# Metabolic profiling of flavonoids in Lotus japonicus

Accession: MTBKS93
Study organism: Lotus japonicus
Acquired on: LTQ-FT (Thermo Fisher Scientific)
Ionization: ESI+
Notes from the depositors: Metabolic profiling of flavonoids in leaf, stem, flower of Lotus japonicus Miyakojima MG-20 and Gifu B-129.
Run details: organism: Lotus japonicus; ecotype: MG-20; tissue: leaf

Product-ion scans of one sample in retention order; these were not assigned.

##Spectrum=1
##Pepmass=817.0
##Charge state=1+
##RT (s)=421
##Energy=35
Peak m/z	Relative intensity
242.0	7
244.0	4
343.9	11
345.9	22
347.8	7
437.9	39
439.0	7
439.9	100
440.9	19
441.9	50
442.9	4
443.9	6
457.3	6
457.5	5
531.8	6
533.9	12
535.9	8
621.1	4

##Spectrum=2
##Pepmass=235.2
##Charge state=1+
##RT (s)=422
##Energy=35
Peak m/z	Relative intensity
85.9	100
86.9	7
193.8	1
214.0	2
216.1	1
217.9	2
226.9	2

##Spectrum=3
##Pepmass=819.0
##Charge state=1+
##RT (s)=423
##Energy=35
Peak m/z	Relative intensity
242.0	7
244.0	6
343.8	6
345.8	12
346.0	11
347.9	14
438.0	19
438.9	6
439.9	100
440.9	23
441.9	88
442.9	13
443.8	17
457.2	7
459.6	9
533.9	8
535.8	13
621.0	10

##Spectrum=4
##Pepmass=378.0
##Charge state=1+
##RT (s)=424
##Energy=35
Peak m/z	Relative intensity
307.8	3
308.1	3
309.0	14
309.9	100
310.9	11
358.9	2
359.2	1

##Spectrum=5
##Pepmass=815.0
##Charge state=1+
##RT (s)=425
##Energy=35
Peak m/z	Relative intensity
241.9	8
243.9	7
343.9	16
345.8	16
346.0	15
347.9	7
437.9	90
438.9	16
439.9	100
440.9	8
441.9	28
455.4	6
455.6	6
531.8	9
532.0	10
533.9	22
618.9	7
619.0	8

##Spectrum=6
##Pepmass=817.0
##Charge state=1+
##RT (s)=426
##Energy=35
Peak m/z	Relative intensity
243.9	10
343.6	7
343.9	7
344.2	6
345.9	24
347.7	7
347.9	7
437.9	42
438.6	9
438.9	12
439.9	100
440.8	35
441.8	74
442.9	11
443.9	11
457.5	10
533.9	14
619.0	7

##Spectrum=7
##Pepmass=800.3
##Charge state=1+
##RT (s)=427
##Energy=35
Peak m/z	Relative intensity
338.8	25
356.8	23
488.4	26
488.5	29
488.7	38
518.7	100
589.0	23
650.0	27
650.5	48
650.7	44
650.9	42
686.8	21
700.6	21
700.9	20
701.8	27
701.9	27
782.0	20
782.6	20

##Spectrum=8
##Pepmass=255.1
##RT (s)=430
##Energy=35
Peak m/z	Relative intensity
123.0	100
124.0	36
236.0	1
238.0	2

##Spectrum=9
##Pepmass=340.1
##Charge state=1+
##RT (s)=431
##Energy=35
Peak m/z	Relative intensity
157.0	7
170.8	8
174.9	58
175.8	3
188.9	32
190.0	3
209.9	3
241.5	6
243.9	3
275.1	4
286.9	19
287.9	3
303.7	4
304.5	15
304.9	14
321.9	100
322.9	15
331.7	6

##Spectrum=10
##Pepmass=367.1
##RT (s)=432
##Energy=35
Peak m/z	Relative intensity
187.9	2
193.1	4
203.9	2
205.0	15
220.9	1
253.0	1
261.9	1
271.1	5
271.4	1
277.9	2
278.5	2
283.1	2
330.8	2
331.0	3
338.1	8
348.2	2
349.0	100
350.0	16

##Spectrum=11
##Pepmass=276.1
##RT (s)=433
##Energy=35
Peak m/z	Relative intensity
129.9	8
147.9	15
176.0	5
180.0	12
182.0	7
195.9	7
197.9	8
207.9	17
212.0	8
225.9	10
230.0	100
231.0	11
240.0	11
244.1	6
246.0	6
256.9	8
258.0	23
258.9	11

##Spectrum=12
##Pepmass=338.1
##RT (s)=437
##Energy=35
Peak m/z	Relative intensity
145.9	3
173.9	1
191.0	6
192.0	18
209.0	100
210.0	9
233.0	8
233.9	2
240.9	3
241.9	3
249.4	3
250.0	3
251.0	3
301.9	3
302.3	2
308.1	1
320.0	9
321.1	3

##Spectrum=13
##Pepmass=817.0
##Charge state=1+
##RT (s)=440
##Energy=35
Peak m/z	Relative intensity
241.9	9
343.9	9
345.9	24
347.8	8
437.9	40
438.9	11
439.9	100
440.9	25
441.9	57
442.8	4
443.8	8
457.3	8
457.6	7
531.9	5
533.8	17
535.9	7
551.9	4
618.9	7

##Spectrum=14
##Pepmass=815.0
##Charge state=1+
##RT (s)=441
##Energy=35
Peak m/z	Relative intensity
241.9	9
243.9	4
343.8	15
345.9	15
437.8	64
438.8	15
439.8	100
440.9	9
441.9	19
455.3	6
455.7	5
457.5	7
531.8	10
533.8	15
535.8	4
616.8	4
617.0	5
618.9	10

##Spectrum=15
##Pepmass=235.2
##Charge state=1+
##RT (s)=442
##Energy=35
Peak m/z	Relative intensity
85.9	100
86.9	5
193.9	1
213.9	2
215.0	2
215.9	2
217.8	1

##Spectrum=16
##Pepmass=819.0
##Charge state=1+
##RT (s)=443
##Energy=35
Peak m/z	Relative intensity
241.9	8
244.0	11
343.9	7
345.9	21
347.8	14
437.9	17
438.9	6
439.9	92
440.9	20
441.9	100
442.9	19
443.9	21
457.4	6
457.6	6
533.8	12
534.9	7
535.9	13
621.0	8

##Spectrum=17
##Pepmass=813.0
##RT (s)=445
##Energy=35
Peak m/z	Relative intensity
241.9	8
343.8	20
345.9	10
437.8	100
438.9	11
439.8	60
531.9	12
533.9	12
680.7	17
680.9	18
736.2	10
736.8	16
737.2	42
737.7	13
788.8	14
789.2	10
802.3	7
802.8	15

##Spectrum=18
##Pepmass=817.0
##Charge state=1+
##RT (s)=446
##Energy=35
Peak m/z	Relative intensity
241.9	12
243.9	6
244.1	6
343.8	14
345.9	19
347.8	12
437.9	35
438.8	9
439.0	13
439.9	100
440.9	27
442.0	66
442.9	6
443.8	9
531.8	6
533.8	14
536.0	6
619.0	8

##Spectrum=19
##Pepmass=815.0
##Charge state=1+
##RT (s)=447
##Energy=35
Peak m/z	Relative intensity
242.0	7
343.9	23
344.8	8
345.8	28
347.9	5
437.9	56
438.9	17
439.9	100
441.0	13
441.9	22
455.6	9
457.5	12
457.7	7
531.9	7
532.9	5
533.8	13
534.1	10
617.0	5

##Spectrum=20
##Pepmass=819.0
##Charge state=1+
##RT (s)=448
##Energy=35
Peak m/z	Relative intensity
241.9	9
244.0	8
346.0	16
347.0	6
347.9	18
437.8	13
439.1	5
439.9	87
440.9	24
441.9	100
442.9	19
443.9	25
459.1	8
459.3	7
533.9	9
535.8	18
619.0	6
621.0	6

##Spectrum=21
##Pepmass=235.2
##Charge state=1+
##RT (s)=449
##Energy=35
Peak m/z	Relative intensity
85.9	100
86.9	4
177.8	1
193.8	2

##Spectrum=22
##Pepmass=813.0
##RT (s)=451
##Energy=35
Peak m/z	Relative intensity
242.0	8
343.9	24
345.8	10
437.9	100
438.9	14
439.9	68
531.9	13
533.9	13
680.2	9
680.7	14
681.7	7
736.5	7
736.8	13
737.3	46
737.8	14
788.9	15
802.3	9
802.8	20

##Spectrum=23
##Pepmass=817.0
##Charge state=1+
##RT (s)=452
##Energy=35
Peak m/z	Relative intensity
241.9	10
244.0	8
343.8	9
345.9	20
347.8	8
437.8	23
438.9	9
439.9	100
440.9	22
441.9	53
442.8	7
444.0	7
457.3	5
533.8	13
534.9	5
535.9	7
618.8	5
621.0	8

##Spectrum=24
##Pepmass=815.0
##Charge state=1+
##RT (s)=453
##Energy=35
Peak m/z	Relative intensity
241.9	9
243.8	5
244.0	5
343.7	9
343.9	12
345.8	15
437.9	66
438.9	17
439.9	100
440.8	10
441.9	22
457.3	5
457.6	5
531.7	5
531.9	7
533.9	11
536.0	5
619.0	7

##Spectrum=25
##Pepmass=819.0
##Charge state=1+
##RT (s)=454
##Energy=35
Peak m/z	Relative intensity
241.9	8
243.9	7
244.1	6
343.8	6
345.9	16
348.0	15
437.9	21
438.9	7
439.9	100
440.8	22
441.9	96
442.9	23
443.9	23
457.6	7
533.9	15
535.8	13
619.0	7
621.0	6

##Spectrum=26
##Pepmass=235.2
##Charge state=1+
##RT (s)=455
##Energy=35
Peak m/z	Relative intensity
85.9	100
86.9	4
193.8	1

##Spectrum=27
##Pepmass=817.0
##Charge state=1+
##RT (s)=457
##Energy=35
Peak m/z	Relative intensity
242.0	10
244.1	6
343.9	12
345.9	16
347.9	8
437.9	35
438.9	9
439.9	100
440.9	20
441.9	44
442.8	6
443.9	5
457.5	7
531.9	8
533.9	14
535.8	7
619.0	5
619.2	4

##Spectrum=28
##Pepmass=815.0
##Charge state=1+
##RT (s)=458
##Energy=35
Peak m/z	Relative intensity
241.9	9
244.0	5
343.8	16
345.9	17
347.9	6
437.9	67
438.9	16
439.9	100
440.8	10
441.8	24
455.6	6
457.3	6
457.6	6
531.9	8
533.9	13
534.9	3
617.0	6
618.9	6

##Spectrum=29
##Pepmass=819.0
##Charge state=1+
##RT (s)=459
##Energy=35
Peak m/z	Relative intensity
242.0	4
244.0	6
343.9	6
345.7	11
345.9	14
347.9	12
437.9	16
439.0	5
439.9	100
440.9	19
441.8	76
442.8	14
443.8	15
459.5	5
533.7	13
533.9	11
535.8	8
621.0	5

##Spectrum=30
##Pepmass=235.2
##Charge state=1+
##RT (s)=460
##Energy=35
Peak m/z	Relative intensity
86.0	100
87.0	5

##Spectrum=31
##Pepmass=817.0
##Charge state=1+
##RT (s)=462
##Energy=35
Peak m/z	Relative intensity
241.9	8
243.9	5
343.9	7
346.0	16
347.8	6
437.9	31
438.9	10
439.9	100
440.9	18
441.9	46
443.9	7
457.4	4
457.6	4
531.9	5
533.9	12
534.9	4
535.9	7
619.0	7

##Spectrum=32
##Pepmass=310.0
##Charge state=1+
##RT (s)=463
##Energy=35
Peak m/z	Relative intensity
176.8	7
201.9	10
203.0	6
203.9	19
209.0	8
212.0	6
212.5	7
213.0	21
243.9	25
245.0	21
246.0	64
247.0	19
266.8	7
267.9	47
281.0	11
281.9	100
282.9	11
290.9	5

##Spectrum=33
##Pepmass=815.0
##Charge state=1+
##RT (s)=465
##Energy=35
Peak m/z	Relative intensity
242.0	8
343.9	14
346.0	14
437.9	56
438.9	14
439.9	100
440.8	10
441.0	9
441.9	23
457.5	6
457.7	5
531.9	13
532.9	5
533.6	8
533.9	17
535.7	6
616.9	8
619.0	7

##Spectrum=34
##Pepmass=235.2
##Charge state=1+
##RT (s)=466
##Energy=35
Peak m/z	Relative intensity
86.0	100
87.0	6
213.9	1

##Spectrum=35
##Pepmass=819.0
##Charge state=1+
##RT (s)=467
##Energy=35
Peak m/z	Relative intensity
241.8	10
244.1	6
343.9	8
345.9	24
347.8	20
437.9	23
438.8	8
439.9	100
440.9	24
441.9	100
442.9	20
443.8	26
444.0	23
459.4	6
459.6	7
533.9	14
535.8	17
621.0	6

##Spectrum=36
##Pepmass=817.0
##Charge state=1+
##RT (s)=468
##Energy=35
Peak m/z	Relative intensity
242.0	9
344.0	11
345.9	21
347.9	8
437.9	36
438.8	11
439.9	100
440.7	12
440.9	20
441.9	60
442.9	8
443.9	6
457.5	8
457.7	8
459.5	6
531.8	6
533.9	13
535.9	7

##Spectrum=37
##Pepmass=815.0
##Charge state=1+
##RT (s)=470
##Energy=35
Peak m/z	Relative intensity
241.9	10
343.9	11
344.8	3
345.9	16
348.0	4
437.8	60
438.8	14
439.9	100
440.9	9
441.9	28
457.2	3
457.5	5
531.6	4
531.9	11
533.8	14
616.8	5
618.9	4
796.3	3

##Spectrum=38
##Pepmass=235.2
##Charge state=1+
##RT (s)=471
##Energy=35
Peak m/z	Relative intensity
85.9	100
86.9	5
182.9	1

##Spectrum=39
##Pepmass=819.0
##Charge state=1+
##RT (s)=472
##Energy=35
Peak m/z	Relative intensity
241.8	8
244.0	8
345.9	14
347.9	22
437.9	14
438.7	8
439.8	100
440.9	28
441.9	84
442.8	17
443.0	17
443.8	23
459.4	8
533.7	9
533.9	9
535.7	9
535.9	18
621.0	8

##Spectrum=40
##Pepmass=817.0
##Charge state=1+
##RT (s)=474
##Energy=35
Peak m/z	Relative intensity
241.9	7
244.0	5
343.9	12
345.9	20
347.9	8
437.9	43
439.0	10
440.0	100
440.9	18
441.9	44
443.8	5
457.0	4
457.4	5
457.7	5
531.8	6
533.9	13
535.9	5
619.0	6

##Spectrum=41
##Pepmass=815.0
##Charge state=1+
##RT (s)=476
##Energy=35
Peak m/z	Relative intensity
241.9	9
243.9	4
343.9	16
345.9	12
348.0	3
437.9	66
438.9	13
439.9	100
440.9	8
441.9	17
455.4	4
457.1	4
457.5	6
531.9	9
532.9	4
533.9	12
535.9	4
618.9	7

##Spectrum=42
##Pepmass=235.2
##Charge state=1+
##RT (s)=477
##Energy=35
Peak m/z	Relative intensity
85.9	100
86.9	7
183.0	1

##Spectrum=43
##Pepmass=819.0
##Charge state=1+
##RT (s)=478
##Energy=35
Peak m/z	Relative intensity
242.0	8
243.9	11
345.7	11
346.0	12
347.9	17
437.9	18
438.9	7
439.9	73
440.9	27
441.9	100
442.9	18
443.9	33
457.3	7
459.2	8
533.9	17
534.9	7
535.8	12
620.9	8

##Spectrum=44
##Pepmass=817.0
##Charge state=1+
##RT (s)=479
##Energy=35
Peak m/z	Relative intensity
241.8	6
242.0	6
343.9	14
345.9	22
347.9	13
437.8	39
438.9	13
439.8	100
441.0	20
441.9	60
442.9	7
443.8	10
457.3	6
457.5	7
533.9	15
535.9	8
618.9	6
619.1	8

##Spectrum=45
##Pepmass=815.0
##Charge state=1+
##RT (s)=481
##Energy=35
Peak m/z	Relative intensity
242.0	10
244.0	4
341.9	4
343.9	14
345.9	19
347.9	4
437.9	86
438.9	18
439.9	100
440.9	11
441.9	20
455.5	9
457.3	6
457.6	6
531.8	10
533.9	11
618.8	4
619.0	5

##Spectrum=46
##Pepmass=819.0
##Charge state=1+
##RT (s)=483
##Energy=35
Peak m/z	Relative intensity
241.9	6
243.9	8
343.8	6
345.9	12
347.9	14
437.9	16
438.9	9
439.9	94
440.8	19
441.9	100
442.9	15
443.8	19
457.5	6
457.7	6
533.9	12
535.8	15
618.9	6
621.0	4

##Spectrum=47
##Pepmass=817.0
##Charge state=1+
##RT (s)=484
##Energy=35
Peak m/z	Relative intensity
241.9	8
243.9	4
343.6	8
343.9	8
345.9	22
348.0	9
437.8	41
438.9	10
439.9	100
440.8	24
441.9	60
442.9	6
443.9	7
457.4	7
531.9	6
533.9	15
536.0	6
619.0	9

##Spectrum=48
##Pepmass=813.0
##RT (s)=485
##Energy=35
Peak m/z	Relative intensity
241.9	11
343.9	18
345.9	11
437.9	100
438.9	12
439.9	68
531.8	15
533.9	11
680.8	14
681.3	7
723.2	9
736.4	10
736.8	16
737.3	64
738.2	8
788.7	12
802.4	8
802.8	27

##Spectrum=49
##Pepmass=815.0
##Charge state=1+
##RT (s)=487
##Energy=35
Peak m/z	Relative intensity
241.9	9
259.9	3
343.8	15
345.9	21
437.9	61
438.8	15
439.8	100
440.9	8
441.9	24
455.3	3
457.3	7
457.6	7
531.9	8
532.9	4
533.8	13
535.9	3
617.0	5
619.0	7

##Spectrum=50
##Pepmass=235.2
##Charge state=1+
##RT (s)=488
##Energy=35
Peak m/z	Relative intensity
86.0	100
87.0	7

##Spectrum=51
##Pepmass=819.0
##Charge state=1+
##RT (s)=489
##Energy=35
Peak m/z	Relative intensity
242.1	5
244.0	10
345.8	13
347.8	12
438.0	16
439.8	100
440.8	23
441.8	84
442.5	5
442.9	15
443.9	21
457.7	7
459.4	5
533.8	9
534.1	7
535.6	10
535.9	7
621.0	5

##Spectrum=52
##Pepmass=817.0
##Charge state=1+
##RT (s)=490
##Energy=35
Peak m/z	Relative intensity
242.0	12
343.9	11
345.9	28
347.9	9
437.9	33
438.9	9
439.9	100
440.9	24
441.9	72
442.9	7
443.9	10
457.2	8
457.6	7
532.9	8
533.9	13
534.9	7
535.9	10
618.9	7

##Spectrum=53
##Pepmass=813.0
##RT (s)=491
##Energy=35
Peak m/z	Relative intensity
343.9	31
345.8	12
346.0	12
437.8	100
438.9	14
439.9	77
531.9	16
533.9	14
617.0	14
680.3	13
680.8	29
681.2	14
736.5	13
736.8	13
737.3	77
788.8	17
802.4	12
802.7	28

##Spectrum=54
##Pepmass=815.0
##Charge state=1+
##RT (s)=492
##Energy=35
Peak m/z	Relative intensity
242.0	8
243.9	3
244.1	4
343.9	12
345.8	15
347.8	5
437.9	60
438.9	12
439.9	100
440.9	11
441.8	26
455.5	5
457.5	4
531.5	5
531.8	6
533.9	10
616.9	5
619.0	6

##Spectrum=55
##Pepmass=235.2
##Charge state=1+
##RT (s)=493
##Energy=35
Peak m/z	Relative intensity
85.9	100
87.0	6
193.8	1
194.9	1

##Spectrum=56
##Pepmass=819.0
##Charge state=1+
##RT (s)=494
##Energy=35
Peak m/z	Relative intensity
242.0	9
244.0	7
343.9	8
345.9	15
347.9	20
438.0	21
438.9	5
439.9	100
440.9	23
441.9	92
442.8	18
443.8	16
457.4	7
533.9	14
535.6	7
535.9	13
619.0	5
621.0	7

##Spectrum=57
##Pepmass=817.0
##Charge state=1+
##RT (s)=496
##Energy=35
Peak m/z	Relative intensity
241.9	8
343.9	7
345.9	16
346.8	5
347.8	8
437.9	35
438.9	8
439.9	100
440.9	22
441.9	50
442.9	7
443.7	5
444.0	5
457.4	8
533.9	11
535.8	10
618.9	4
619.1	4

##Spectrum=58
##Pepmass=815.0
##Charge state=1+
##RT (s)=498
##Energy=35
Peak m/z	Relative intensity
242.0	9
244.1	4
341.9	5
343.9	19
345.9	15
437.9	91
438.9	15
439.9	100
441.0	13
441.9	25
455.5	5
457.4	6
531.8	13
533.8	16
616.7	5
616.9	5
617.1	5
618.9	7

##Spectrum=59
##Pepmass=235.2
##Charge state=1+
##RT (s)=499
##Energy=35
Peak m/z	Relative intensity
86.0	100
87.0	6

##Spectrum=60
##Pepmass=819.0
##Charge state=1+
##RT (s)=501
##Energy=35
Peak m/z	Relative intensity
241.9	10
243.9	5
343.8	6
345.9	24
347.9	15
437.9	23
439.8	100
440.8	17
441.9	86
443.0	18
443.9	22
457.6	10
459.3	7
459.6	5
533.9	13
535.8	15
618.9	7
620.9	6

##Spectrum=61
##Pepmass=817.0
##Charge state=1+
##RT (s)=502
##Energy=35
Peak m/z	Relative intensity
242.0	7
243.8	5
244.0	5
343.8	11
345.9	16
348.0	9
437.8	42
438.8	7
439.9	100
440.9	14
441.9	47
442.8	7
443.9	5
457.5	8
531.9	5
533.9	13
535.8	5
536.0	4

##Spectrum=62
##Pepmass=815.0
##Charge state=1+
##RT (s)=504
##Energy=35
Peak m/z	Relative intensity
242.0	7
244.0	6
343.9	11
345.9	20
347.8	5
437.9	76
438.8	16
439.8	100
440.8	10
441.0	8
441.9	26
455.5	7
456.9	5
457.4	10
532.0	12
533.8	13
535.8	5
619.0	7

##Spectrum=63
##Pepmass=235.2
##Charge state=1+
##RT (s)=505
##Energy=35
Peak m/z	Relative intensity
86.0	100
86.9	6
193.7	1

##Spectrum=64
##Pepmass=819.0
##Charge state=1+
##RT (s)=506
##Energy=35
Peak m/z	Relative intensity
241.9	8
244.0	7
343.9	7
345.9	19
347.8	17
437.9	21
438.8	6
439.0	6
439.9	97
440.9	18
441.9	100
442.9	21
443.9	17
459.2	9
533.9	15
535.8	13
618.9	7
621.0	8

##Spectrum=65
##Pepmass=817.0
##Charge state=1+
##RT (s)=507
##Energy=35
Peak m/z	Relative intensity
241.9	7
244.0	7
343.8	7
345.9	19
347.9	8
437.9	44
438.9	12
439.2	6
439.8	100
440.9	17
441.9	49
443.9	6
455.5	5
457.6	9
459.6	4
533.9	13
535.8	5
619.0	5

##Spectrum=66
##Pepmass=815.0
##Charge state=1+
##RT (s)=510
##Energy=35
Peak m/z	Relative intensity
242.0	11
243.9	4
341.9	4
343.9	18
345.9	15
347.8	3
437.9	80
438.9	11
439.9	100
440.9	8
441.9	17
455.4	5
457.5	7
531.9	9
533.9	11
535.9	4
616.9	4
619.0	6

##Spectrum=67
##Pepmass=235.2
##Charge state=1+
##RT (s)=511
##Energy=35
Peak m/z	Relative intensity
85.9	100
86.9	6
193.9	1

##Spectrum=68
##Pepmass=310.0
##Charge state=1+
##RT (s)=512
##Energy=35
Peak m/z	Relative intensity
174.9	5
176.9	6
201.9	11
204.0	26
209.0	6
210.0	7
211.0	5
239.8	5
243.9	29
245.0	20
245.9	52
247.0	20
266.9	7
267.8	44
268.9	8
281.0	12
281.9	100
283.0	13

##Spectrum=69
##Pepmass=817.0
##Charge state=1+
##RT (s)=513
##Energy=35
Peak m/z	Relative intensity
241.9	8
343.9	13
345.9	10
347.9	12
437.8	38
438.8	10
438.9	9
439.9	100
440.9	27
441.9	59
443.9	7
457.4	7
457.7	6
533.9	11
534.8	6
535.8	10
619.1	5
620.9	6

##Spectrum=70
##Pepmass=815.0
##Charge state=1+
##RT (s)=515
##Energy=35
Peak m/z	Relative intensity
241.9	14
343.8	18
345.7	16
345.9	17
348.0	6
437.8	89
438.8	19
439.8	100
440.6	5
440.9	8
441.9	27
457.2	6
457.6	6
531.8	9
532.0	9
533.9	14
534.7	5
619.1	6

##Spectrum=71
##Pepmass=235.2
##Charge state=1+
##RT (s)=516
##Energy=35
Peak m/z	Relative intensity
85.9	100
86.9	6
193.9	1
213.9	1
216.7	1
227.4	1

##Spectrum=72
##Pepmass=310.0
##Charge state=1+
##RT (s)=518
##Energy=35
Peak m/z	Relative intensity
174.9	6
176.9	14
201.9	17
203.8	23
208.0	7
209.0	8
210.0	6
243.9	37
244.9	20
245.9	71
246.7	8
246.9	13
266.7	6
267.8	61
268.8	7
280.9	11
281.9	100
282.9	14

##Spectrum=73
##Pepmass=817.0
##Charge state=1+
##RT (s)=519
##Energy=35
Peak m/z	Relative intensity
242.0	8
244.0	3
343.9	11
345.8	18
347.8	7
437.9	38
438.9	11
439.9	100
440.9	17
441.9	37
443.9	5
457.4	6
459.3	3
459.5	3
531.7	6
533.9	15
535.9	6
619.0	6

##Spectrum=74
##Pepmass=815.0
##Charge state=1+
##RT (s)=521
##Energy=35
Peak m/z	Relative intensity
241.9	11
343.9	19
345.9	16
347.9	4
437.9	79
438.9	16
439.9	100
440.9	7
441.9	29
455.3	4
457.3	7
457.6	11
531.9	13
533.9	11
535.7	4
535.9	4
618.8	4
619.1	6
